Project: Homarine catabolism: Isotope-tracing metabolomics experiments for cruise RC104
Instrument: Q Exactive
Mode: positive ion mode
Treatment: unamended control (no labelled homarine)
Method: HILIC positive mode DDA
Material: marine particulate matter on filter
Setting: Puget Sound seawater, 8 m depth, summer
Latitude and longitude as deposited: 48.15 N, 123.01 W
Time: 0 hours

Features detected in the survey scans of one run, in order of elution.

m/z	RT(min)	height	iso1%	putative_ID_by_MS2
393.0498	10.31	8.0e4	-
129.0658	10.33	1.1e7	6
707.0750	10.33	2.9e5	13
100.0396	10.33	1.2e5	-
606.0611	10.34	6.4e4	-
88.0641	10.34	6.2e4	-
339.0480	10.34	5.8e4	-
283.0495	10.36	5.5e4	-
877.0677	10.36	3.9e4	67
236.1489	10.38	2.6e6	11	C10H22NO5+
137.0519	10.38	1.5e5	-
130.0629	10.38	8.5e4	-
219.9599	10.38	8.0e4	-
871.0771	10.38	6.5e4	-
207.9833	10.41	1.0e5	-
718.0567	10.41	9.9e4	-
86.0843	10.41	5.1e4	-
209.9804	10.41	4.3e4	-
166.9567	10.42	1.0e5	-
183.9833	10.42	9.9e4	16
221.9570	10.45	6.1e4	-
217.9628	10.45	5.7e4	-
194.0095	10.47	6.8e5	-
205.9862	10.47	1.0e5	17
187.1076	10.49	1.0e6	8
164.9597	10.49	8.5e4	-
144.0653	10.51	5.9e4	-
98.0604	10.54	4.5e4	-
255.1071	10.56	4.0e4	-
272.1336	10.57	1.3e5	11
195.0763	10.60	6.0e5	9
156.0323	10.64	1.1e5	-
172.0066	10.64	3.8e4	-
196.0067	10.66	5.3e5	-
190.1072	10.69	2.4e5	10	C8H16NO4+
170.9935	10.69	1.0e5	-
195.0103	10.69	8.3e4	-
204.1229	10.71	6.4e4	-
168.9605	10.71	5.9e4	-
174.9944	10.71	4.3e4	-
90.0554	10.74	1.3e5	-
158.9809	10.74	9.1e4	-
112.0952	10.74	3.9e4	-
247.0574	10.76	2.1e5	10
162.0759	10.80	2.6e5	-
209.9870	10.82	1.2e5	-
347.1444	10.82	8.7e4	16
115.9576	10.82	4.1e4	-
114.5585	10.84	1.6e5	-
176.1280	10.87	1.3e6	8	C8H18NO3+
200.0074	10.87	1.5e5	-
289.1390	10.87	1.0e5	-
82.0143	10.87	6.8e4	-
172.9907	10.89	7.6e4	-
164.0916	10.89	5.2e4	-
170.9575	10.89	4.1e4	-
156.9839	10.91	2.9e5	5
176.0916	10.91	2.6e5	9
198.0104	10.94	5.1e5	6
211.9841	10.94	7.7e4	-
287.9320	10.94	5.1e4	-
186.0274	10.94	5.0e4	-
185.0307	10.94	4.6e4	-
159.0763	10.96	1.2e6	6
182.0328	10.96	1.1e6	6
192.1229	10.96	2.1e5	7	C8H18NO4+
82.0143	10.97	8.8e4	-
289.9291	10.97	7.7e4	26
161.0140	10.97	4.6e4	-
184.0300	11.02	5.1e5	5
174.0872	11.02	4.6e4	-
159.0169	11.04	1.1e5	-
104.1073	11.04	7.1e4	-
141.0063	11.07	3.3e5	4
183.0337	11.07	1.3e5	9
252.1438	11.09	6.0e6	11	C10H22NO6+
198.9968	11.09	8.2e4	23
240.0220	11.09	4.6e4	18
214.9742	11.11	5.4e4	-
82.0143	11.14	2.1e5	-
163.1327	11.14	1.5e5	-
220.1177	11.14	4.6e4	-
218.1385	11.14	4.2e4	-
153.0900	11.14	3.8e4	-
259.1472	11.16	1.8e5	-
193.0528	11.16	1.3e5	9	C7H13O4S+
120.0656	11.16	9.7e4	-
217.1181	11.20	4.2e4	-
165.0639	11.23	7.4e4	-
180.0731	11.23	4.4e4	-
179.0734	11.25	3.3e6	7	C7H14O3S [M+H]+
117.0548	11.25	2.1e5	6
206.1022	11.25	6.2e4	-	C8H16NO5+
230.0442	11.25	5.2e4	-
210.0508	11.25	4.2e4	-
126.0219	11.27	4.7e5	2
245.1129	11.30	1.9e6	10	C10H17N2O5+
318.1117	11.30	9.3e4	-
209.0477	11.32	5.8e5	7
130.0470	11.32	1.3e5	-
303.1183	11.32	4.2e4	-	C12H19N2O7+
90.0554	11.34	2.8e5	-
339.2638	11.34	8.3e4	-
277.1988	11.34	3.9e4	-
239.0211	11.37	1.1e5	-
164.0667	11.39	7.4e6	7
165.0676	11.39	9.6e5	-
146.9802	11.39	7.5e4	-
258.1099	11.41	1.2e6	8	C8H21NO6P+
132.0767	11.41	1.1e6	4
158.1650	11.41	4.2e4	-
202.1072	11.46	6.1e4	14	C9H16NO4+
204.1229	11.46	5.9e4	-
159.0763	11.48	1.1e6	6	5-hydroxyectoine, C6H10N2O3 [M+H]+
156.9905	11.50	5.0e4	-
148.0426	11.50	3.9e4	-
312.9999	11.52	2.1e5	-
144.9820	11.52	1.7e5	-
225.0204	11.52	1.2e5	-
73.5323	11.52	5.3e4	-
180.0443	11.54	4.0e5	7
94.5471	11.54	1.4e5	-
167.0676	11.54	7.3e4	-
181.0306	11.56	7.1e5	-
333.1288	11.56	5.7e5	15
199.0413	11.56	1.1e5	-
130.0499	11.59	4.2e5	5
90.0918	11.59	3.1e5	5
183.0283	11.59	1.9e5	-
269.0101	11.59	7.2e4	-
120.0657	11.59	7.1e4	-
89.1078	11.59	6.0e4	-
195.0684	11.59	6.0e4	-
147.0763	11.61	6.8e5	5	Glutamine, C5H10N2O3 [M+H]+
314.9974	11.61	6.3e4	11
84.0449	11.63	6.9e4	-
163.0327	11.63	5.1e4	-
166.0460	11.68	6.5e5	-
314.0003	11.68	5.0e4	-
221.0232	11.75	4.2e4	-
133.0608	11.77	3.9e4	-
132.1019	11.79	8.4e4	-	C6H14NO2+
146.0923	11.82	3.9e4	-
166.0460	11.91	6.7e5	-
194.0844	11.96	5.2e4	-
90.0554	11.98	9.7e4	-
106.0501	12.06	5.2e4	-
175.0712	12.08	1.1e5	-
86.0605	12.08	9.9e4	-
87.0445	12.08	6.0e4	-
104.0709	12.10	7.0e5	4	C4H10NO2+
216.0630	12.10	1.1e5	6
168.0435	12.13	1.1e5	-
211.0562	12.13	8.7e4	-
148.0603	12.15	2.6e6	5	glutamic acid, C5H9NO4 [M+H]+
130.0499	12.15	5.6e5	-
84.0449	12.15	3.1e5	6
102.0553	12.15	1.1e5	-
227.0337	12.15	4.3e4	-
233.0381	12.15	3.7e4	-
252.0826	12.17	1.1e5	7
76.0399	12.22	8.6e4	-
180.0616	12.22	4.9e4	-
336.0954	12.31	5.3e4	10
141.0003	12.33	6.1e4	-
158.0269	12.40	1.1e5	-	Benzenesulfonamide, C6H7NO2S [M+H]+
162.0759	12.40	4.8e4	-
184.0731	12.42	1.4e6	5	C5H15NO4P [M]+
166.0460	12.42	7.1e5	-
176.1028	12.42	4.8e4	-	Citrulline, C6H13N3O3 [M+H]+
126.0412	12.52	6.2e4	-
265.0795	12.52	3.9e4	-
104.1073	12.56	9.6e4	-
84.0118	12.56	4.8e4	-
134.0447	12.67	7.6e4	-
84.0118	12.72	4.9e4	-
95.0495	12.74	4.5e4	-
328.9774	12.82	4.1e4	-
104.1073	12.84	1.2e5	-
199.0412	12.84	9.9e4	-
166.0460	12.86	7.4e5	-
241.0186	12.86	5.1e4	-
123.0316	12.89	3.6e4	-
140.0041	12.95	3.9e4	-
95.0495	13.12	3.8e4	-
123.0489	13.15	3.9e4	-
197.0083	13.17	3.7e5	-
95.0495	13.43	4.2e4	-
122.0064	13.45	1.7e5	-
135.0473	13.47	2.2e5	-
118.0863	13.47	2.0e5	-
132.1018	13.47	4.7e4	-
82.0143	13.52	2.8e5	-
237.9870	13.59	6.5e4	-
284.9877	13.61	4.5e4	-
171.9592	13.66	4.1e4	-
95.0495	13.78	4.5e4	-
240.9979	13.83	4.6e4	-
195.9742	13.90	5.1e4	-
95.0495	13.90	4.2e4	-
62.0607	14.04	1.5e5	-
199.0058	14.11	5.5e4	-
231.9827	14.13	9.8e4	-
155.9817	14.16	1.8e5	-
195.9742	14.25	4.6e4	-
116.0020	14.27	1.1e5	-
102.0222	14.27	4.6e4	-
95.0495	14.27	4.5e4	-
143.0300	14.27	3.8e4	-
224.9789	14.34	7.7e4	-
284.0032	14.34	4.7e4	23
215.0807	14.37	9.3e4	-
204.9947	14.39	1.3e5	-
95.0495	14.47	4.2e4	-
216.0852	14.50	1.5e5	-
317.9907	14.52	5.6e5	13
245.0242	14.52	2.4e5	-
122.5472	14.52	1.3e5	-
114.5585	14.52	1.3e5	-
252.9768	14.52	1.2e5	-
261.0042	14.52	5.2e4	-
102.1280	14.52	4.7e4	-
345.9884	14.52	4.1e4	-
248.0214	14.55	4.6e6	-
244.0235	14.55	2.4e6	4
363.0151	14.55	1.1e6	-
391.9579	14.55	9.5e5	13
230.9949	14.55	9.0e5	-
593.0029	14.55	8.1e5	6
478.0091	14.55	7.5e5	4
707.9968	14.55	5.4e5	8
580.9193	14.55	4.2e5	19
350.9315	14.55	4.1e5	13
333.9681	14.55	2.5e5	-
95.0442	14.55	2.3e5	-
203.9978	14.55	2.0e5	12
822.9907	14.55	1.7e5	27
810.9070	14.55	1.5e5	18
596.8968	14.55	1.4e5	-
111.0393	14.55	1.3e5	-
407.9355	14.55	1.1e5	-
262.0340	14.55	7.3e4	16
232.9907	14.55	7.2e4	-
250.0254	14.55	7.1e4	-
575.9764	14.55	6.2e4	-
460.9822	14.55	5.8e4	-
494.8682	14.55	5.5e4	-
249.0209	14.55	5.3e4	-
367.9580	14.55	5.0e4	-
294.9375	14.55	4.5e4	-
133.0277	14.56	8.0e6	0
202.9970	14.56	1.5e6	4
276.9642	14.56	1.1e6	12
465.9254	14.56	1.1e6	15
292.9416	14.56	4.8e5	-
218.9745	14.56	4.6e5	4
250.0172	14.56	4.1e5	-
366.9090	14.56	3.2e5	-
695.9131	14.56	3.2e5	20
481.9030	14.56	2.4e5	-
294.9747	14.56	1.6e5	12
365.0110	14.56	1.5e5	-
137.9830	14.56	1.5e5	-
368.9421	14.56	9.3e4	-
711.8906	14.56	8.3e4	-
420.9008	14.56	6.7e4	29
134.0270	14.56	5.8e4	-
293.9906	14.56	5.3e4	-
73.5323	14.56	5.3e4	-
95.0495	14.56	5.1e4	-
765.4938	14.56	4.5e4	47
60.0644	14.58	1.2e5	-
236.9850	14.58	1.1e5	-
100.0760	14.58	1.1e5	-
134.0248	14.58	6.3e4	-
264.0132	14.58	5.4e4	-
367.9705	14.58	4.8e4	-
483.8987	14.58	4.4e4	-
161.9703	14.58	4.2e4	-
161.0589	14.58	4.2e4	-
261.9968	14.58	3.8e4	-
260.0010	14.60	7.8e5	-
221.0075	14.60	5.0e5	11
246.0212	14.60	3.1e5	-
60.0581	14.60	3.7e4	-
368.9049	14.62	4.4e4	-
246.0276	14.65	4.2e4	-
384.9338	14.67	5.3e4	-
82.5376	14.74	9.2e4	-
161.9703	14.74	3.8e4	-
95.0495	14.80	5.2e4	-
215.0807	14.87	9.5e4	-
213.0983	14.87	3.8e4	-
299.9808	14.89	3.8e4	-
348.9669	14.91	5.2e4	-
224.9788	14.96	7.4e4	14
165.0638	15.04	4.9e4	-
95.0495	15.12	5.3e4	-
166.0460	15.15	7.3e5	-
95.0495	15.20	5.4e4	-
95.0495	15.68	5.8e4	-
166.0460	15.71	6.6e5	-
194.0844	15.99	4.7e4	-
165.0638	15.99	4.6e4	-
95.0495	16.08	5.7e4	-
198.0091	16.08	4.4e4	-
95.0495	16.17	6.1e4	-
165.0639	16.50	4.8e4	-
165.0638	16.67	4.3e4	-
83.0151	16.74	4.4e4	-
166.0460	16.79	6.7e5	-
95.0495	16.93	8.3e4	-
73.5323	16.95	4.7e4	-
73.0847	17.05	6.8e4	-
95.0495	17.24	7.4e4	7
195.9742	17.24	5.8e4	-
165.0639	17.26	4.6e4	-
166.0460	17.64	6.6e5	-
95.0495	17.64	7.8e4	-
118.0863	17.68	9.6e5	-
132.1019	17.68	3.8e5	-
244.0234	17.68	2.4e5	-
202.9969	17.68	2.3e5	-
182.0330	17.68	1.3e5	14
141.0063	17.68	7.9e4	-
156.9905	17.68	7.7e4	-
73.0766	17.68	4.0e4	-
158.9860	17.68	3.6e4	-
166.0460	17.83	6.5e5	-
95.0495	17.83	6.8e4	-
165.0639	17.83	5.0e4	-
102.1280	18.08	4.6e4	-
95.0495	18.12	7.9e4	-
166.0460	18.17	6.8e5	-
95.0495	18.31	7.5e4	-
166.0460	18.36	6.5e5	-
95.0495	18.50	8.5e4	-
147.1127	18.70	3.9e4	-
95.0495	18.73	7.8e4	-
166.0708	18.80	5.6e4	-
194.0845	18.84	5.4e4	-
221.0231	18.91	4.4e4	-
84.0118	18.96	5.0e4	-
114.5585	19.10	7.3e4	-
95.0495	19.17	1.0e5	-
119.0397	19.52	3.6e4	-
175.1188	19.66	1.6e5	-	Arginine, C6H14N4O2 [M+H]+
95.0495	19.76	1.1e5	-
95.0495	19.94	1.1e5	-
95.0495	20.27	1.1e5	-
339.2638	20.34	8.3e4	-
95.0495	20.43	1.2e5	-
165.0638	20.48	4.1e4	-
165.0639	20.62	4.3e4	-
119.0397	20.65	4.5e4	-
166.0460	20.72	6.8e5	-
195.9742	20.76	5.7e4	-
165.0638	20.81	3.8e4	-
318.1118	20.95	1.2e5	13
261.1430	20.95	3.8e4	-
95.0495	20.97	2.2e5	-
198.1851	20.97	6.6e4	-
215.0890	20.97	4.4e4	-
334.0892	20.97	3.8e4	-
119.0397	21.01	4.7e4	-
165.0638	21.06	4.2e4	-
198.0090	21.11	3.7e4	-
84.0118	21.15	6.1e4	-
165.0639	21.20	4.3e4	-
95.0491	21.41	1.3e5	-
119.0397	21.46	4.2e4	-
198.0091	21.58	3.6e4	-
237.9871	21.62	6.8e4	-
165.0639	21.62	4.3e4	-
165.0638	21.69	3.9e4	-
95.0491	21.85	1.3e5	-
198.0091	22.04	3.6e4	-
194.0845	22.12	4.9e4	-
165.0638	22.15	4.1e4	-
82.5376	22.19	1.2e5	-
165.0639	22.45	3.8e4	-
82.5376	22.61	1.2e5	-
92.0373	22.74	1.0e5	-
194.0845	22.82	4.9e4	-
116.1071	22.82	3.8e4	-
143.0395	22.86	1.5e5	-
119.0397	22.86	7.9e4	-
391.2837	22.88	2.7e5	25
149.0232	22.88	1.3e5	-
436.3417	22.88	8.1e4	-
118.0351	22.95	1.3e5	-
140.0041	23.06	6.0e4	-
95.0495	23.11	2.7e5	-
391.2837	23.11	1.0e5	28
143.0107	23.11	7.0e4	-
124.0376	23.16	8.7e4	-
124.0436	23.18	5.1e5	3
269.0102	23.18	9.3e4	-
119.0396	23.18	7.9e4	-
95.0442	23.20	2.0e5	-
